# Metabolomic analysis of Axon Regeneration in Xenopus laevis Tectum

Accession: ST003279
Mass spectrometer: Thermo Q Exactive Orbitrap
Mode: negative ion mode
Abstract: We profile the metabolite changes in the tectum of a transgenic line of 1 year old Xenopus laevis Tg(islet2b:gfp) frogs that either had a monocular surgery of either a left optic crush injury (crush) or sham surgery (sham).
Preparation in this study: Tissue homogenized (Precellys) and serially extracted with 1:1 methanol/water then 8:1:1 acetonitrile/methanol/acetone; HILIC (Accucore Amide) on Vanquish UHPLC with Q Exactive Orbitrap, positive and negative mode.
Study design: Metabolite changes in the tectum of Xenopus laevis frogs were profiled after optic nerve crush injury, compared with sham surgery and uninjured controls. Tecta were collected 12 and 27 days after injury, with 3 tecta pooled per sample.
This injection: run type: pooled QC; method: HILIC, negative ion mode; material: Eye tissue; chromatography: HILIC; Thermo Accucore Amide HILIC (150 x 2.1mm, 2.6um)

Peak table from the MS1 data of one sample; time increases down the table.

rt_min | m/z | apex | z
10.15 | 242.9436 | 1.3e5 | -
10.15 | 164.9265 | 1.2e5 | -
10.15 | 135.8938 | 9.8e4 | -
10.15 | 178.9484 | 7.8e4 | -
10.15 | 113.9251 | 6.8e4 | -
10.15 | 192.9642 | 5.3e4 | -
10.15 | 195.9054 | 5.0e4 | -
10.15 | 158.9383 | 4.8e4 | -
10.17 | 109.0396 | 1.7e5 | -
10.17 | 256.9594 | 9.6e4 | -
10.17 | 134.0350 | 8.2e4 | -
10.17 | 114.9330 | 7.3e4 | -
10.17 | 68.0129 | 7.1e4 | -
10.17 | 107.0352 | 5.7e4 | -
10.17 | 150.8887 | 5.5e4 | -
10.17 | 189.9206 | 5.1e4 | -
10.18 | 134.8649 | 5.2e5 | -
10.18 | 83.0238 | 3.2e5 | -
10.18 | 114.0163 | 2.5e5 | -
10.18 | 107.0239 | 1.2e5 | -
10.18 | 136.0507 | 1.0e5 | -
10.18 | 122.0349 | 9.6e4 | -
10.18 | 148.0508 | 7.2e4 | -
10.18 | 120.0556 | 7.1e4 | -
10.18 | 125.0346 | 6.9e4 | -
10.18 | 145.0511 | 6.6e4 | -
10.18 | 93.0082 | 6.5e4 | -
10.18 | 132.0557 | 6.4e4 | -
10.18 | 164.0458 | 6.0e4 | -
10.18 | 108.0192 | 6.0e4 | -
10.20 | 101.0232 | 7.3e4 | -
10.22 | 187.0093 | 8.4e4 | -
10.23 | 134.8649 | 8.4e5 | -
10.23 | 146.9378 | 7.4e5 | 1
10.23 | 82.9529 | 3.6e5 | -
10.23 | 170.8702 | 3.2e5 | -
10.23 | 172.8672 | 2.0e5 | -
10.23 | 220.8530 | 1.3e5 | -
10.23 | 184.8860 | 1.3e5 | -
10.23 | 128.9586 | 1.1e5 | -
10.23 | 235.0836 | 1.1e5 | -
10.23 | 222.8501 | 9.7e4 | -
10.23 | 188.9326 | 9.2e4 | -
10.23 | 240.9109 | 8.7e4 | -
10.23 | 202.9484 | 8.6e4 | -
10.23 | 180.8990 | 6.7e4 | -
10.23 | 128.8771 | 6.1e4 | -
10.23 | 254.9268 | 5.9e4 | -
10.23 | 144.9424 | 5.2e4 | -
10.23 | 245.9474 | 5.1e4 | -
10.23 | 334.9025 | 5.0e4 | -
10.27 | 115.9196 | 6.6e5 | -
10.29 | 82.9529 | 3.1e5 | -
10.29 | 130.9563 | 1.3e5 | -
10.30 | 173.0844 | 9.0e4 | -
10.30 | 135.9700 | 8.4e4 | -
10.30 | 172.0912 | 6.6e4 | -
10.32 | 144.9225 | 7.1e5 | -
10.32 | 189.9746 | 1.0e5 | -
10.34 | 218.9595 | 4.3e5 | -
10.34 | 187.0093 | 8.0e4 | -
10.34 | 174.9693 | 7.1e4 | -
10.36 | 127.0003 | 5.1e5 | -
10.36 | 160.9535 | 4.2e5 | -
10.36 | 82.9529 | 2.9e5 | -
10.36 | 121.0284 | 2.1e5 | -
10.37 | 158.9778 | 2.7e5 | -
10.37 | 83.0238 | 1.9e5 | -
10.41 | 138.8592 | 1.9e5 | -
10.43 | 83.0238 | 1.9e5 | -
10.44 | 144.9225 | 1.1e6 | -
10.44 | 134.8937 | 5.6e5 | -
10.44 | 194.9054 | 2.4e5 | -
10.44 | 99.9246 | 1.6e5 | -
10.44 | 116.9198 | 1.4e5 | -
10.44 | 132.9225 | 1.4e5 | -
10.44 | 146.9603 | 1.1e5 | -
10.44 | 318.9299 | 5.4e4 | -
10.44 | 332.9457 | 4.8e4 | -
10.48 | 190.9279 | 8.9e5 | -
10.48 | 208.0644 | 6.2e5 | -
10.48 | 170.8325 | 5.1e5 | -
10.48 | 136.8610 | 4.1e5 | -
10.48 | 158.8459 | 3.6e5 | -
10.48 | 168.8355 | 3.4e5 | -
10.48 | 172.8295 | 2.9e5 | -
10.48 | 138.8592 | 2.4e5 | -
10.48 | 210.0614 | 1.9e5 | 1
10.48 | 186.1031 | 1.9e5 | -
10.48 | 130.9563 | 1.6e5 | -
10.48 | 84.9499 | 1.5e5 | -
10.48 | 235.0836 | 1.3e5 | -
10.48 | 174.8283 | 1.2e5 | -
10.48 | 172.8313 | 1.2e5 | -
10.48 | 128.9585 | 1.1e5 | -
10.48 | 155.8733 | 1.0e5 | -
10.48 | 173.0844 | 9.6e4 | -
10.48 | 172.0842 | 7.4e4 | -
10.48 | 172.0836 | 7.1e4 | -
10.48 | 256.0497 | 6.5e4 | -
10.48 | 178.8148 | 6.4e4 | -
10.48 | 172.0912 | 5.6e4 | -
10.48 | 176.8167 | 5.3e4 | -
10.51 | 136.8907 | 9.7e4 | -
10.55 | 83.0238 | 3.2e5 | -
10.55 | 132.9225 | 1.1e5 | -
10.55 | 102.9556 | 9.1e4 | -
10.57 | 202.9870 | 7.2e5 | -
10.57 | 135.0749 | 5.1e5 | -
10.57 | 121.0284 | 2.5e5 | -
10.57 | 101.0232 | 1.1e5 | -
10.57 | 162.0859 | 5.7e4 | -
10.57 | 192.9642 | 5.4e4 | -
10.58 | 136.8908 | 2.4e5 | -
10.58 | 193.9262 | 8.6e4 | -
10.60 | 144.9226 | 1.1e6 | -
10.60 | 134.8937 | 8.3e5 | -
10.60 | 194.9054 | 2.8e5 | -
10.60 | 116.9198 | 1.3e5 | -
10.60 | 145.9227 | 1.3e5 | 1
10.60 | 136.0507 | 1.2e5 | -
10.60 | 135.8938 | 1.0e5 | -
10.64 | 89.0232 | 5.1e5 | -
10.65 | 91.0039 | 2.1e5 | -
10.65 | 130.9563 | 1.3e5 | -
10.67 | 121.0284 | 2.4e5 | -
10.67 | 173.0844 | 5.9e4 | -
10.69 | 135.0748 | 4.7e5 | -
10.72 | 121.0284 | 2.2e5 | -
10.74 | 204.9437 | 1.1e6 | -
10.74 | 164.8354 | 1.1e6 | -
10.74 | 190.9279 | 8.9e5 | -
10.74 | 134.8649 | 7.3e5 | -
10.74 | 136.8621 | 6.9e5 | -
10.74 | 146.9377 | 5.2e5 | 1
10.74 | 218.9595 | 3.6e5 | 1
10.74 | 206.9441 | 1.0e5 | -
10.74 | 188.9326 | 5.8e4 | -
10.76 | 136.8610 | 2.1e5 | -
10.76 | 166.8325 | 1.3e5 | -
10.76 | 130.9563 | 1.2e5 | -
10.76 | 138.8592 | 1.1e5 | -
10.76 | 184.8859 | 9.4e4 | -
10.76 | 126.8800 | 6.9e4 | -
10.79 | 115.9196 | 9.4e5 | -
10.79 | 83.0238 | 3.0e5 | 1
10.79 | 109.0396 | 2.2e5 | -
10.79 | 99.9246 | 1.4e5 | -
10.79 | 136.0507 | 1.1e5 | -
10.79 | 134.0350 | 1.0e5 | -
10.79 | 145.9227 | 9.9e4 | -
10.79 | 150.8887 | 7.3e4 | -
10.79 | 138.0663 | 5.0e4 | -
10.79 | 82.0286 | 4.8e4 | -
10.83 | 134.8944 | 9.0e4 | -
10.85 | 83.0238 | 3.7e5 | 1
10.85 | 68.0129 | 8.9e4 | -
10.85 | 118.9258 | 4.8e4 | -
10.86 | 102.9556 | 9.0e4 | -
10.88 | 136.8907 | 2.1e5 | -
10.88 | 192.9284 | 5.6e4 | -
10.92 | 134.8937 | 9.5e5 | -
10.92 | 194.9054 | 3.8e5 | -
10.92 | 136.8908 | 3.1e5 | -
10.92 | 99.9246 | 1.4e5 | -
10.93 | 146.9651 | 2.2e5 | -
10.93 | 170.8702 | 1.9e5 | -
10.93 | 210.0614 | 1.5e5 | -
10.93 | 187.8604 | 1.3e5 | -
10.93 | 172.8672 | 1.3e5 | -
10.93 | 173.0844 | 8.9e4 | -
10.93 | 172.0833 | 6.4e4 | -
10.93 | 172.0912 | 5.6e4 | -
10.93 | 256.0497 | 5.4e4 | -
10.99 | 218.9595 | 4.3e5 | 1
10.99 | 82.9529 | 1.6e5 | -
10.99 | 254.9267 | 5.1e4 | -
11.00 | 135.0749 | 4.7e5 | -
11.00 | 121.0284 | 2.7e5 | -
11.00 | 206.9442 | 1.1e5 | -
11.00 | 128.9585 | 1.0e5 | -
11.00 | 207.9420 | 9.4e4 | -
11.00 | 202.9484 | 8.5e4 | -
11.00 | 80.9736 | 8.3e4 | -
11.00 | 174.9693 | 7.9e4 | -
11.00 | 103.0137 | 6.1e4 | -
11.02 | 116.9274 | 1.2e6 | -
11.04 | 138.8592 | 1.7e5 | -
11.05 | 115.9196 | 1.2e6 | -
11.05 | 144.9225 | 1.1e6 | -
11.05 | 134.8937 | 7.9e5 | -
11.05 | 194.9054 | 3.6e5 | -
11.05 | 117.9276 | 2.1e5 | -
11.05 | 145.9227 | 1.4e5 | -
11.05 | 116.9198 | 1.3e5 | -
11.05 | 132.9225 | 1.3e5 | -
11.05 | 102.9557 | 1.0e5 | -
11.05 | 135.8938 | 8.9e4 | -
11.05 | 142.9281 | 6.3e4 | -
11.05 | 195.9055 | 5.5e4 | -
11.07 | 83.0238 | 5.6e5 | 1
11.07 | 109.0396 | 3.7e5 | 1
11.07 | 107.0239 | 2.3e5 | -
11.07 | 122.0349 | 2.1e5 | -
11.07 | 136.0507 | 1.9e5 | -
11.07 | 134.0350 | 1.9e5 | -
11.07 | 99.9246 | 1.7e5 | -
11.07 | 68.0129 | 1.5e5 | -
11.07 | 125.0346 | 1.4e5 | -
11.07 | 145.0511 | 1.4e5 | -
11.07 | 148.0508 | 1.3e5 | -
11.07 | 108.0192 | 1.3e5 | -
11.07 | 93.0082 | 1.2e5 | -
11.07 | 132.0557 | 1.2e5 | -
11.07 | 107.0352 | 1.2e5 | -
11.07 | 120.0556 | 1.2e5 | -
11.07 | 111.0189 | 1.1e5 | -
11.07 | 164.0458 | 1.1e5 | -
11.07 | 138.0663 | 1.1e5 | -
11.07 | 150.8887 | 8.6e4 | -
11.07 | 110.0349 | 8.4e4 | -
11.07 | 163.0617 | 8.2e4 | -
11.07 | 123.0553 | 8.1e4 | -
11.07 | 114.9330 | 8.0e4 | -
11.07 | 96.0079 | 7.5e4 | -
11.07 | 123.0190 | 7.5e4 | -
11.07 | 84.0078 | 7.4e4 | -
11.07 | 121.0397 | 7.2e4 | -
11.07 | 140.0456 | 7.0e4 | -
11.07 | 134.0715 | 7.0e4 | -
11.07 | 137.0347 | 6.9e4 | -
11.07 | 130.0401 | 6.9e4 | -
11.07 | 124.0506 | 6.7e4 | -
11.07 | 98.0236 | 6.5e4 | -
11.07 | 80.0242 | 6.5e4 | -
11.07 | 152.0457 | 6.5e4 | -
11.07 | 121.0509 | 6.4e4 | -
11.07 | 113.0345 | 6.3e4 | -
11.07 | 114.0185 | 6.3e4 | 1
11.07 | 150.0300 | 6.3e4 | -
11.07 | 138.0300 | 6.2e4 | -
11.07 | 150.0664 | 6.1e4 | -
11.07 | 157.0512 | 5.9e4 | -
11.07 | 129.0295 | 5.5e4 | -
11.07 | 99.0188 | 5.5e4 | -
11.07 | 131.0353 | 5.3e4 | -
11.07 | 118.0400 | 5.2e4 | -
11.07 | 154.0613 | 5.1e4 | -
11.07 | 118.9258 | 5.0e4 | -
11.07 | 133.0510 | 4.8e4 | -
11.07 | 149.0460 | 4.8e4 | -
11.11 | 187.8605 | 1.9e5 | -
11.11 | 220.8530 | 1.5e5 | -
11.11 | 189.8576 | 1.2e5 | -
11.11 | 174.9692 | 9.7e4 | -
11.11 | 126.8800 | 9.1e4 | -
11.11 | 128.9586 | 8.7e4 | -
11.11 | 202.9484 | 8.7e4 | -
11.11 | 186.8830 | 8.7e4 | -
11.11 | 188.9326 | 6.9e4 | -
11.11 | 232.9753 | 6.6e4 | -
11.12 | 218.9595 | 5.8e5 | 1
11.12 | 127.0003 | 5.3e5 | -
11.12 | 189.9310 | 1.6e5 | -
11.12 | 240.9109 | 8.0e4 | -
11.12 | 254.9267 | 6.7e4 | -
11.12 | 245.9474 | 5.5e4 | -
11.12 | 194.9148 | 5.5e4 | -
11.16 | 190.9279 | 1.2e6 | 1
11.16 | 146.9377 | 6.4e5 | 1
11.16 | 158.8459 | 4.8e5 | -
11.16 | 208.0644 | 4.8e5 | -
11.16 | 136.8610 | 4.3e5 | -
11.16 | 170.8702 | 3.2e5 | -
11.16 | 166.8325 | 2.3e5 | -
11.16 | 138.8592 | 2.2e5 | -
11.16 | 172.8672 | 2.1e5 | -
11.16 | 184.8859 | 1.6e5 | -
11.16 | 210.0614 | 1.5e5 | -
11.16 | 235.0836 | 1.4e5 | -
11.16 | 155.8733 | 1.3e5 | -
11.16 | 222.8501 | 9.5e4 | -
11.16 | 135.9700 | 9.5e4 | -
11.16 | 173.0844 | 9.4e4 | -
11.16 | 178.8149 | 6.9e4 | -
11.16 | 172.0835 | 6.6e4 | -
11.16 | 180.8990 | 6.3e4 | -
11.16 | 176.8167 | 6.0e4 | -
11.16 | 128.8771 | 5.3e4 | -
11.18 | 134.8650 | 4.5e5 | -
11.21 | 135.0749 | 4.2e5 | -
11.21 | 121.0284 | 2.9e5 | -
11.21 | 101.0232 | 8.4e4 | -
11.23 | 115.9196 | 1.2e6 | -
11.23 | 144.9225 | 1.1e6 | -
11.23 | 134.0350 | 1.0e5 | -
11.23 | 102.9556 | 9.3e4 | -
11.25 | 134.8937 | 9.9e5 | -
11.25 | 83.0238 | 3.4e5 | -
11.25 | 136.8907 | 3.2e5 | -
11.25 | 117.9276 | 1.9e5 | -
11.25 | 99.9246 | 1.5e5 | -
11.25 | 135.8938 | 1.1e5 | -
11.25 | 158.9383 | 7.0e4 | -
11.25 | 132.8992 | 5.2e4 | -
11.26 | 134.8640 | 1.0e6 | -
11.26 | 134.8646 | 5.0e5 | -
11.28 | 164.8354 | 1.0e6 | -
11.28 | 106.0399 | 5.8e5 | -
11.28 | 82.9529 | 3.4e5 | -
11.30 | 134.8650 | 5.1e5 | -
11.30 | 130.9563 | 1.6e5 | -
11.30 | 128.9585 | 9.6e4 | -
11.30 | 220.8530 | 8.5e4 | -
11.30 | 163.9518 | 5.6e4 | -
11.32 | 155.0009 | 1.5e5 | -
11.32 | 140.9118 | 6.7e4 | -
11.33 | 132.9533 | 6.5e4 | -
11.35 | 127.0002 | 6.3e5 | -
11.35 | 146.9650 | 2.0e5 | -
11.35 | 210.0614 | 1.3e5 | -
11.35 | 135.9700 | 1.1e5 | -
11.35 | 217.0028 | 8.1e4 | -
11.35 | 172.0835 | 6.1e4 | -
11.35 | 144.9765 | 4.9e4 | -
11.37 | 210.9313 | 3.9e5 | -
11.39 | 116.9197 | 1.2e5 | -
11.39 | 102.9556 | 9.9e4 | -
11.40 | 106.0399 | 1.1e6 | -
11.40 | 140.9852 | 8.8e5 | -
11.40 | 143.1068 | 1.4e5 | -
11.40 | 109.0396 | 1.3e5 | -
11.40 | 90.9935 | 5.2e4 | -
11.42 | 127.0002 | 5.6e5 | -
11.42 | 93.0072 | 2.4e5 | -
11.42 | 167.9310 | 2.2e5 | -
11.42 | 128.9585 | 8.5e4 | -
11.44 | 272.8835 | 9.2e4 | -
11.44 | 195.9054 | 8.0e4 | 1
11.44 | 142.9089 | 5.6e4 | -
11.46 | 186.1031 | 2.5e5 | -
11.46 | 209.9338 | 1.1e5 | -
11.46 | 105.0446 | 7.5e4 | -
11.46 | 158.9383 | 6.4e4 | -
11.47 | 208.9342 | 1.0e6 | -
11.47 | 194.9054 | 5.2e5 | -
11.47 | 105.9593 | 4.1e5 | -
11.47 | 99.9246 | 2.1e5 | -
11.47 | 172.8312 | 1.8e5 | -
11.47 | 188.8970 | 1.3e5 | -
11.47 | 135.9700 | 1.2e5 | -
11.47 | 102.9556 | 1.0e5 | -
11.47 | 140.9118 | 7.6e4 | -
11.47 | 169.9281 | 7.2e4 | -
11.49 | 286.9122 | 2.8e5 | -
11.49 | 145.9227 | 2.1e5 | -
11.49 | 116.9197 | 2.1e5 | 1
11.49 | 132.9224 | 1.7e5 | -
11.49 | 172.0841 | 1.0e5 | -
11.49 | 142.9281 | 9.1e4 | -
11.49 | 190.8940 | 8.5e4 | -
11.51 | 170.8325 | 8.6e5 | -
11.51 | 127.0002 | 6.6e5 | -
11.51 | 168.8355 | 5.8e5 | -
11.51 | 172.8295 | 4.6e5 | 1
11.51 | 288.9093 | 1.1e5 | -
11.51 | 235.9535 | 1.0e5 | -
11.51 | 113.9251 | 8.5e4 | -
11.51 | 80.9736 | 7.8e4 | -
11.51 | 141.0160 | 7.4e4 | -
11.51 | 117.9180 | 6.2e4 | -
11.53 | 106.0399 | 8.8e5 | -
11.53 | 83.0238 | 2.8e5 | -
11.54 | 82.9529 | 8.1e5 | -
11.54 | 163.8395 | 7.8e5 | -
11.54 | 165.8366 | 7.6e5 | -
11.54 | 160.8412 | 5.6e5 | -
11.54 | 167.8360 | 5.6e5 | -
11.54 | 169.8328 | 4.4e5 | -
11.54 | 159.8443 | 3.7e5 | -
11.54 | 167.8337 | 2.3e5 | -
11.54 | 333.7998 | 1.2e5 | -
11.54 | 213.8795 | 1.1e5 | -
11.54 | 335.7970 | 1.1e5 | -
11.54 | 258.9166 | 8.5e4 | -
11.54 | 190.8588 | 8.5e4 | -
11.54 | 186.8636 | 7.4e4 | -
11.54 | 164.8387 | 7.0e4 | -
11.54 | 192.8558 | 5.9e4 | -
11.56 | 84.9499 | 2.7e5 | -
11.58 | 135.0749 | 5.0e5 | -
11.58 | 119.0339 | 3.2e5 | -
11.58 | 121.0284 | 3.1e5 | 1
11.58 | 136.8609 | 2.1e5 | -
11.58 | 232.9753 | 1.7e5 | -
11.58 | 173.0844 | 1.4e5 | -
11.58 | 128.9585 | 8.0e4 | -
11.60 | 218.9595 | 1.1e6 | -
11.60 | 158.8459 | 7.9e5 | -
11.60 | 189.8575 | 7.9e5 | -
